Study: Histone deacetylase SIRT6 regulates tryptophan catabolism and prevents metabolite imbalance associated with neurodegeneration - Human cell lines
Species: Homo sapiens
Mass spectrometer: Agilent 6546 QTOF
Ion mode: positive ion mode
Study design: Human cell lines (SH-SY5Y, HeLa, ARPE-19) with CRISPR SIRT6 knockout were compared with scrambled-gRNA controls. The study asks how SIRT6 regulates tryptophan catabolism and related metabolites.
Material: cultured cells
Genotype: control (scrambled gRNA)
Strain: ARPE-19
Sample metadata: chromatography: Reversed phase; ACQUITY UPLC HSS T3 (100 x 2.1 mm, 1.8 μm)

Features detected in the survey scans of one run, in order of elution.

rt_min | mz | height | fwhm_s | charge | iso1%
6.86 | 841.415 | 5.3e4 | 5 | 3 | 91
6.86 | 857.269 | 5.2e4 | 5 | 3 | 162
6.86 | 860.320 | 5.0e4 | 6 | - | -
6.86 | 542.245 | 4.9e4 | 5 | - | -
6.86 | 721.357 | 4.3e4 | 5 | - | -
6.86 | 841.248 | 4.2e4 | 5 | 3 | 119
6.86 | 594.684 | 3.6e4 | 9 | - | -
6.86 | 859.604 | 3.4e4 | 9 | - | -
6.86 | 721.501 | 3.1e4 | 5 | - | -
6.86 | 793.078 | 3.1e4 | 8 | - | -
6.86 | 951.090 | 3.1e4 | 8 | - | -
6.86 | 752.531 | 3.1e4 | 5 | - | -
6.86 | 863.029 | 3.0e4 | 16 | - | -
6.86 | 338.134 | 2.7e4 | 8 | - | -
6.89 | 863.173 | 5.8e4 | 10 | - | -
6.89 | 679.782 | 5.2e4 | 9 | - | -
6.89 | 755.528 | 4.4e4 | 9 | - | -
6.89 | 679.925 | 3.7e4 | 5 | - | -
6.89 | 720.221 | 3.2e4 | 9 | - | -
6.89 | 720.364 | 2.7e4 | 9 | - | -
6.89 | 755.401 | 2.3e4 | 6 | - | -
6.89 | 720.078 | 2.2e4 | 5 | - | -
6.91 | 549.844 | 1.1e5 | 5 | - | -
6.91 | 863.317 | 9.4e4 | 10 | - | -
6.91 | 778.366 | 6.9e4 | 6 | - | -
6.91 | 786.211 | 6.6e4 | 6 | - | -
6.91 | 620.570 | 5.8e4 | 5 | - | -
6.91 | 729.232 | 4.9e4 | 5 | - | -
6.91 | 593.704 | 4.8e4 | 5 | - | -
6.91 | 711.646 | 4.6e4 | 6 | - | -
6.91 | 916.746 | 4.5e4 | 9 | 3 | 127
6.91 | 850.769 | 4.3e4 | 5 | - | -
6.91 | 840.090 | 4.1e4 | 9 | - | -
6.91 | 708.936 | 3.9e4 | 9 | - | -
6.91 | 839.923 | 3.5e4 | 8 | 3 | 109
6.91 | 711.790 | 3.4e4 | 5 | - | -
6.91 | 840.422 | 3.0e4 | 6 | - | -
6.93 | 709.365 | 1.4e5 | 8 | - | -
6.93 | 549.176 | 1.4e5 | 5 | - | -
6.93 | 827.257 | 1.3e5 | 8 | 3 | 88
